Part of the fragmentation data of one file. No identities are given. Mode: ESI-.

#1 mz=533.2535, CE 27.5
59.0138; 999 | 61.9882; 37 | 365.2704; 41

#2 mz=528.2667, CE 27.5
61.9883; 999

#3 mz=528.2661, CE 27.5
61.9883; 999

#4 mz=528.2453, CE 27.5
61.9883; 999

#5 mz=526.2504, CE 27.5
61.9883; 999

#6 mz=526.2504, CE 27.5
61.9883; 999

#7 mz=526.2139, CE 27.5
61.9883; 999

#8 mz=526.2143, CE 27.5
61.9883; 999 | 151.0039; 42 | 243.0299; 38 | 255.0300; 87 |
271.0247; 184 | 300.0275; 357 | 301.0347; 148 | 463.0883; 439 |
464.0912; 49

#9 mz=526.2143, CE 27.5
61.9883; 999

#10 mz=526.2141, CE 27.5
61.9883; 999

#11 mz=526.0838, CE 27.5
59.0137; 43 | 61.9883; 999 | 89.0245; 43 | 151.0040; 36 |
255.0298; 103 | 271.0247; 196 | 300.0276; 376 | 301.0348; 191 |
463.0881; 468 | 464.0922; 44

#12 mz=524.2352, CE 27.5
61.9884; 999

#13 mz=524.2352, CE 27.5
61.9884; 999

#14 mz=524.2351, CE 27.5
61.9883; 999

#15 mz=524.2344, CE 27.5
59.0139; 55 | 61.9883; 999 | 303.1969; 206

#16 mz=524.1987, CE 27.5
61.9883; 999

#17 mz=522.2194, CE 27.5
61.9883; 999 | 93.0346; 150 | 94.0379; 46 | 213.0557; 92 |
214.0590; 90

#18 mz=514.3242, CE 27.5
61.9883; 999

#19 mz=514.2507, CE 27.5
61.9883; 999

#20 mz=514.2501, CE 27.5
59.0138; 35 | 61.9884; 999

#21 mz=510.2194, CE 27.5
61.9884; 999

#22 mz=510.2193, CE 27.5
61.9883; 999

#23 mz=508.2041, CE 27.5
61.9884; 999

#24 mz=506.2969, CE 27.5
61.9883; 999 | 69.6182; 31

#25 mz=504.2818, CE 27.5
61.9883; 999

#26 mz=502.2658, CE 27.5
61.9883; 999

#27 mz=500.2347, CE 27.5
61.9883; 999

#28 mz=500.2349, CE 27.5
61.9883; 999

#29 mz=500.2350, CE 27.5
61.9883; 999

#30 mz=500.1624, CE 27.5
61.9883; 999

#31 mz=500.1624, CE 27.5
61.9883; 999

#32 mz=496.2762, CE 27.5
61.9883; 999

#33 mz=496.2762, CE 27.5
61.9883; 999

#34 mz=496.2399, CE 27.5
61.9883; 999 | 125.0247; 42 | 168.0063; 49

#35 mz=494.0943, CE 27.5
59.0138; 58 | 61.9883; 999 | 71.0138; 48 | 101.0245; 42 |
152.0118; 32 | 167.0350; 43 | 227.0353; 42 | 255.0300; 73 |
284.0327; 82 | 285.0403; 76 | 431.0981; 149

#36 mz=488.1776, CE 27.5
59.0139; 37 | 61.9884; 999

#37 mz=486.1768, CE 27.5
59.0138; 37 | 61.9883; 999

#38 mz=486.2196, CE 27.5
61.9884; 999

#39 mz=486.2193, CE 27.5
61.9883; 999

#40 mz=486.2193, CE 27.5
61.9883; 999

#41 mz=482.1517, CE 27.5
61.9883; 999

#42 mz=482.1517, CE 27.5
61.9883; 999

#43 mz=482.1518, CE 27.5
61.9884; 999

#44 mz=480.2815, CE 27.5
61.9883; 999 | 283.2643; 34

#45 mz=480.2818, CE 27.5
61.9884; 999

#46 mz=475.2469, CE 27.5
58.6952; 377 | 71.2648; 999 | 149.1629; 425 | 164.4434; 372 |
164.6895; 425 | 259.5385; 461 | 277.2168; 684

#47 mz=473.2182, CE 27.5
59.0138; 999 | 61.9883; 44

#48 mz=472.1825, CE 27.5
61.9884; 999

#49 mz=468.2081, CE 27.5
61.9883; 999

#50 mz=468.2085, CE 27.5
61.9883; 999

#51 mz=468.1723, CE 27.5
61.9883; 999

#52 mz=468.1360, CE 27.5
61.9883; 999

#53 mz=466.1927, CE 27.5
61.9883; 999

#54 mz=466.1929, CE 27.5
61.9883; 999

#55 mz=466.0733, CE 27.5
61.9883; 999

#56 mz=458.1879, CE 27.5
61.9883; 999

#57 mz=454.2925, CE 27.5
61.9884; 999

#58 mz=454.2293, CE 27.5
59.0138; 33 | 61.9883; 999

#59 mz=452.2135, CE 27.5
59.0138; 44 | 61.9883; 999

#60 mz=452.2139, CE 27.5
61.9883; 999

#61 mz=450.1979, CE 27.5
59.0138; 51 | 61.9883; 999 | 390.2212; 32

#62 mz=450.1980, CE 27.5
59.0138; 32 | 61.9883; 999

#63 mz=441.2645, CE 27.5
59.0138; 999 | 74.9910; 45 | 153.9228; 33 | 163.0078; 45 |
368.2562; 33 | 387.6896; 34 | 441.2607; 44

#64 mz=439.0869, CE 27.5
78.9591; 508 | 96.9604; 248 | 96.9697; 999

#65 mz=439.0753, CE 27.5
78.9590; 230 | 96.9601; 999 | 96.9696; 514

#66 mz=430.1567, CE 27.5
61.9884; 999 | 125.0246; 120 | 163.0037; 32 | 285.0406; 51 |
289.0721; 69

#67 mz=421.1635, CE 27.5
59.0138; 290 | 61.9883; 224 | 71.0136; 98 | 89.0247; 102 |
269.1068; 92 | 344.0221; 93 | 421.1635; 999

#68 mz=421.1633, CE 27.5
57.0346; 270 | 59.0138; 768 | 60.0363; 251 | 61.9886; 341 |
71.0139; 426 | 101.0247; 450 | 119.8396; 260 | 136.9908; 410 |
144.9305; 239 | 222.9602; 272 | 240.1071; 279 | 248.8690; 232 |
259.0644; 234 | 421.1635; 999

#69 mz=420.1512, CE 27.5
61.9883; 999

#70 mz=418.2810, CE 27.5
51.0611; 260 | 59.0138; 325 | 61.9883; 999 | 69.9085; 257 |
225.0665; 244 | 296.7855; 222 | 301.2166; 569 | 310.1211; 282

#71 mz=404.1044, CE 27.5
61.9883; 999

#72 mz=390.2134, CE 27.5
61.9884; 999 | 70.2926; 127 | 134.4804; 34 | 172.5582; 32

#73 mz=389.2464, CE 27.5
84.9938; 707 | 125.0970; 999 | 279.7510; 919

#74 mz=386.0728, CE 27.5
61.9883; 999

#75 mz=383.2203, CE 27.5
301.2172; 999 | 302.2209; 142 | 365.3052; 35 | 383.2209; 346

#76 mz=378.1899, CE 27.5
61.9884; 999 | 378.1913; 31

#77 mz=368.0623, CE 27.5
61.9883; 999

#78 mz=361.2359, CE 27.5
59.0138; 204 | 279.2327; 999 | 280.2361; 118 | 361.2358; 180

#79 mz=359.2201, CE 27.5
59.0138; 220 | 277.2171; 999 | 278.2206; 124 | 359.2205; 172

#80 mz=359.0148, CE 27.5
59.0138; 845 | 61.9883; 31 | 174.9925; 227 | 201.0257; 236 |
202.0274; 35 | 217.0031; 999 | 218.0065; 35 | 317.0063; 34 |
359.0158; 64

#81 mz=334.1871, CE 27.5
52.0286; 926 | 96.9905; 943 | 222.1666; 999

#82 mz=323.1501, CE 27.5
59.0138; 999 | 70.4019; 60 | 263.1298; 31

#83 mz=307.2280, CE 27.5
307.2277; 999

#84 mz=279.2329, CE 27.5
69.6323; 34 | 176.1031; 5 | 230.7879; 5 | 279.2329; 999

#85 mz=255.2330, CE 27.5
70.9426; 7 | 255.2330; 999

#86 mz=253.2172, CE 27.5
59.0137; 511 | 125.0926; 153 | 225.1555; 173 | 253.2164; 999

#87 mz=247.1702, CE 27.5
203.1436; 6 | 231.1402; 7 | 247.1703; 999

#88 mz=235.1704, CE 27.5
59.0138; 7 | 235.1704; 999

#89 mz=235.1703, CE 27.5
59.0138; 10 | 69.6179; 11 | 235.1702; 999

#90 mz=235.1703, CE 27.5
55.8412; 52 | 56.6769; 54 | 59.0137; 103 | 65.1337; 47 |
71.4128; 120 | 102.2091; 50 | 131.7214; 45 | 136.5065; 53 |
136.5918; 58 | 157.8607; 52 | 158.5358; 58 | 167.4656; 55 |
235.1703; 999

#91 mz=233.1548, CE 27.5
69.3278; 14 | 69.3318; 31 | 161.0162; 5 | 165.0921; 33 |
233.1548; 999

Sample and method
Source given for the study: Laurus nobilis
Mass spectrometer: Q Exactive
Title: Reference metabolome of Laurus nobilis, several tissues, redundant spectra removed
